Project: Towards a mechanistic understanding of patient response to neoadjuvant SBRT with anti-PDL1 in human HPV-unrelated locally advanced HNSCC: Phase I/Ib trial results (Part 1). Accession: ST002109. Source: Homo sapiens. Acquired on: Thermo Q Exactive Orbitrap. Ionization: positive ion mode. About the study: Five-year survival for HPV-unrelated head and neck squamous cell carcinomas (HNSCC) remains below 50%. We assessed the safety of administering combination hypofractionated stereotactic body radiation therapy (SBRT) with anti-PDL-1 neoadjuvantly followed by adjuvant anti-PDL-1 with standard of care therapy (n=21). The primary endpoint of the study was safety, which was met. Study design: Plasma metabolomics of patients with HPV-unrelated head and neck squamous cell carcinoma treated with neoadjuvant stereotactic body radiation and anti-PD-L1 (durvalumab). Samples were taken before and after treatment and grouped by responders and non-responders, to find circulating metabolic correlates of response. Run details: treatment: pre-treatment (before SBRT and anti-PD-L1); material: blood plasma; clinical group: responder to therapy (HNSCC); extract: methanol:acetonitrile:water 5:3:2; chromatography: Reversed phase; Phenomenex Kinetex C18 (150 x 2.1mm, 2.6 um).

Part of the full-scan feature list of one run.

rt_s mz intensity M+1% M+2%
256 128.107 1.4e5 - -
256 142.123 9.7e4 - -
256 153.054 4.2e4 - -
256 129.074 4.0e4 - -
256 176.071 3.9e4 - -
256 99.081 3.5e4 - -
256 113.024 3.5e4 - -
256 185.081 3.3e4 - -
256 186.112 3.1e4 - -
256 150.091 3.0e4 - -
257 169.122 4.7e4 - -
257 146.980 4.0e4 - -
257 182.117 2.8e4 - -
257 156.042 4.9e4 - -
257 168.016 4.3e4 - -
258 293.236 7.9e4 - -
258 85.048 6.1e4 - -
258 173.514 5.1e4 - -
258 150.077 4.3e4 - -
258 216.123 4.3e4 - -
258 694.018 4.1e4 - -
258 357.066 3.5e4 - -
258 103.059 3.4e4 - -
258 388.019 3.4e4 - -
258 115.123 3.4e4 - -
258 428.036 3.4e4 - -
258 201.972 3.4e4 - -
258 153.033 3.4e4 - -
258 99.092 3.2e4 - -
259 293.232 8.8e4 - -
259 141.051 4.3e4 - -
259 159.036 2.5e4 - -
259 132.068 4.7e4 - -
259 462.146 3.8e4 - -
259 143.107 3.2e4 - -
259 374.099 4.3e4 - -
259 210.089 3.2e4 - -
259 612.162 3.2e4 - -
260 87.081 3.6e4 - -
260 447.098 3.3e4 - -
260 607.170 3.8e4 - -
260 95.061 3.3e4 - -
260 73.066 3.3e4 - -
260 145.040 3.1e4 - -
260 183.138 3.0e4 - -
260 332.056 6.3e4 - -
260 182.092 5.3e4 - -
260 658.223 5.2e4 - -
260 200.128 4.8e4 - -
260 152.995 4.1e4 - -
260 952.168 4.1e4 - -
260 115.087 4.0e4 - -
260 352.015 4.0e4 - -
260 209.153 4.0e4 - -
260 612.182 3.8e4 - -
261 75.101 3.6e4 - -
261 194.117 3.4e4 - -
261 324.001 4.0e4 - -
261 175.533 3.9e4 - -
261 224.128 2.7e4 - -
261 140.070 8.8e4 - -
261 70.041 3.6e4 - -
262 201.075 4.2e4 - -
262 295.921 6.9e4 - -
262 290.313 6.9e4 - -
262 235.133 3.1e4 - -
263 228.232 3.1e4 - -
263 134.060 2.7e4 - -
263 85.085 2.7e4 - -
263 197.153 2.7e4 - -
263 127.058 3.4e4 - -
263 329.029 3.4e4 - -
263 152.995 3.1e4 - -
264 80.025 4.2e4 - -
264 140.034 3.8e4 - -
264 216.123 3.2e4 - -
264 297.242 3.2e4 - -
264 150.091 3.1e4 - -
264 116.043 3.0e4 - -
264 521.136 2.9e4 - -
264 303.023 2.7e4 - -
264 140.070 9.6e4 - -
264 200.092 3.6e4 - -
264 150.055 3.6e4 - -
264 151.087 3.5e4 - -
264 165.983 3.4e4 - -
265 257.074 1.3e5 - -
265 292.960 6.3e4 - -
265 94.066 4.0e4 - -
265 112.067 3.8e4 - -
265 154.123 3.1e4 - -
265 71.061 2.8e4 - -
265 147.065 2.6e4 - -
265 214.122 2.5e4 - -
265 132.068 3.7e4 - -
266 111.064 3.1e4 - -
266 372.071 3.4e4 - -
266 118.032 3.3e4 - -
266 353.026 3.0e4 - -
266 293.007 3.9e4 - -
266 185.081 3.7e4 - -
266 125.043 2.8e4 - -
267 333.051 4.3e4 - -
267 203.102 3.6e4 - -
267 218.138 3.3e4 - -
267 607.169 3.7e4 - -
267 667.174 3.5e4 - -
267 150.027 3.2e4 - -
267 352.015 3.2e4 - -
267 70.041 2.8e4 - -
267 109.065 2.5e4 - -
267 228.232 3.2e4 - -
267 181.026 2.9e4 - -
267 174.076 2.6e4 - -
268 293.234 5.3e4 - -
268 99.081 3.7e4 - -
268 185.153 3.5e4 - -
268 297.243 3.4e4 - -
268 269.247 3.2e4 - -
268 152.082 2.8e4 - -
268 141.983 2.2e4 - -
268 198.992 4.2e4 - -
268 207.033 4.1e4 - -
268 235.133 3.5e4 - -
268 147.076 3.2e4 - -
268 292.963 4.6e4 - -
268 159.065 2.6e4 - -
269 140.070 9.2e4 - -
269 150.091 4.5e4 - -
269 179.106 3.1e4 - -
269 187.133 2.5e4 - -
270 194.117 3.6e4 - -
270 99.092 3.3e4 - -
270 89.072 3.0e4 - -
271 447.099 3.6e4 - -
271 83.537 3.2e4 - -
271 708.037 3.2e4 - -
271 357.066 3.0e4 - -
271 133.101 2.8e4 - -
271 290.308 1.6e5 - -
271 295.927 1.5e5 - -
271 357.008 6.0e4 - -
271 307.113 4.8e4 - -
271 248.095 3.6e4 - -
271 173.079 3.4e4 - -
271 198.112 3.2e4 - -
271 146.060 2.8e4 - -
271 324.001 2.4e4 - -
271 337.061 2.5e5 - -
271 350.014 6.6e4 - -
271 332.205 4.7e4 - -
271 121.101 4.1e4 - -
271 144.138 4.1e4 - -
271 133.069 3.6e4 - -
271 212.091 2.9e4 - -
272 100.012 2.6e4 - -
272 76.076 2.8e4 - -
273 98.014 3.6e4 - -
273 353.026 5.0e4 - -
273 292.959 4.8e4 - -
273 612.182 4.1e4 - -
273 373.016 3.9e4 - -
273 171.993 3.3e4 - -
273 100.033 3.3e4 - -
273 201.972 3.1e4 - -
273 165.983 2.9e4 - -
273 174.128 2.7e4 - -
273 145.040 2.6e4 - -
273 293.232 5.5e4 - -
274 357.066 3.0e4 - -
274 355.012 1.0e5 - -
274 355.025 7.3e4 - -
274 145.097 3.6e4 - -
274 149.940 3.0e4 - -
274 269.247 2.7e4 - -
274 69.071 2.6e4 - -
275 290.309 7.0e4 - -
275 213.148 3.1e4 - -
275 185.092 2.9e4 - -
275 607.171 2.9e4 - -
275 169.097 2.5e4 - -
275 359.006 4.4e4 - -
275 88.113 4.0e4 - -
275 101.035 3.5e4 - -
275 186.981 3.5e4 - -
276 539.145 3.3e4 - -
276 125.043 2.8e4 - -
276 225.185 2.7e4 - -
276 612.162 2.6e4 - -
276 153.033 3.5e4 - -
276 154.123 2.9e4 - -
276 218.138 2.5e4 - -
276 202.107 3.0e4 - -
276 374.098 3.0e4 - -
276 150.027 2.9e4 - -
276 521.117 2.9e4 - -
276 159.065 2.9e4 - -
276 115.070 2.5e4 - -
277 190.107 2.3e4 - -
278 538.164 4.2e4 - -
278 435.169 3.4e4 - -
278 199.133 2.8e4 - -
278 482.154 2.6e4 - -
279 140.070 8.7e4 - -
279 76.076 2.9e4 - -
279 193.122 2.7e4 - -
279 69.071 2.7e4 - -
279 100.510 4.0e4 - -
280 127.075 7.0e4 - -
280 118.065 3.0e4 - -
280 228.232 2.8e4 - -
280 100.048 2.4e4 - -
280 95.050 2.6e4 - -
280 253.216 3.0e4 - -
281 185.081 3.0e4 - -
281 357.066 3.0e4 - -
281 85.048 2.6e4 - -
281 211.169 2.6e4 - -
282 176.972 3.9e4 - -
282 332.206 3.6e4 - -
282 154.123 3.0e4 - -
282 69.071 2.9e4 - -
282 224.128 2.7e4 - -
282 237.221 2.7e4 - -
282 368.998 2.6e4 - -
282 181.097 2.4e4 - -
283 127.075 7.6e4 - -
283 169.097 2.8e4 - -
283 171.065 2.5e4 - -
283 171.993 2.9e4 - -
283 150.027 2.7e4 - -
283 269.247 2.9e4 - -
283 186.112 2.9e4 - -
284 107.071 3.3e4 - -
284 129.091 2.9e4 - -
285 212.091 3.2e4 - -
285 151.087 3.0e4 - -
285 150.091 2.6e4 - -
285 146.060 2.4e4 - -
285 629.154 2.8e4 - -
286 353.010 3.3e4 - -
286 125.003 2.4e4 - -
286 167.143 2.2e4 - -
287 106.050 2.7e4 - -
288 94.066 3.5e4 - -
288 100.033 3.3e4 - -
288 145.040 3.1e4 - -
288 113.096 3.0e4 - -
288 125.023 2.1e4 - -
288 118.065 2.3e4 - -
289 159.101 3.1e4 - -
289 146.030 2.8e4 - -
289 188.128 2.7e4 - -
289 253.216 2.4e4 - -
289 162.112 2.3e4 - -
290 141.051 2.6e4 - -
290 116.043 2.2e4 - -
290 208.096 2.9e4 - -
290 109.023 2.8e4 - -
290 111.541 2.7e4 - -
290 117.960 2.6e4 - -
290 116.002 2.6e4 - -
290 368.999 2.6e4 - -
290 151.086 2.8e4 - -
291 658.223 3.0e4 - -
291 174.076 2.9e4 - -
291 165.055 2.1e4 - -
292 200.995 2.6e4 - -
292 429.088 2.6e4 - -
293 213.148 2.8e4 - -
293 208.039 2.7e4 - -
293 118.065 2.9e4 - -
293 111.064 2.7e4 - -
293 146.060 2.6e4 - -
293 182.058 2.6e4 - -
294 152.082 2.5e4 - -
294 71.030 2.4e4 - -
294 202.107 3.2e4 - -
294 172.206 2.9e4 - -
294 176.030 2.9e4 - -
294 83.038 2.8e4 - -
294 215.016 2.7e4 - -
294 146.030 2.6e4 - -
294 88.113 2.5e4 - -
295 227.164 2.9e4 - -
295 108.518 2.9e4 - -
295 211.133 2.7e4 - -
295 221.117 2.6e4 - -
295 539.145 2.6e4 - -
295 171.065 2.5e4 - -
295 100.510 3.6e4 - -
296 227.022 2.1e4 - -
296 269.247 2.8e4 - -
296 214.122 2.7e4 - -
296 119.086 2.3e4 - -
296 213.148 3.4e4 - -
296 168.055 2.6e4 - -
296 76.076 2.1e4 - -
297 172.169 2.5e4 - -
297 200.201 2.0e4 - -
298 208.097 2.2e4 - -
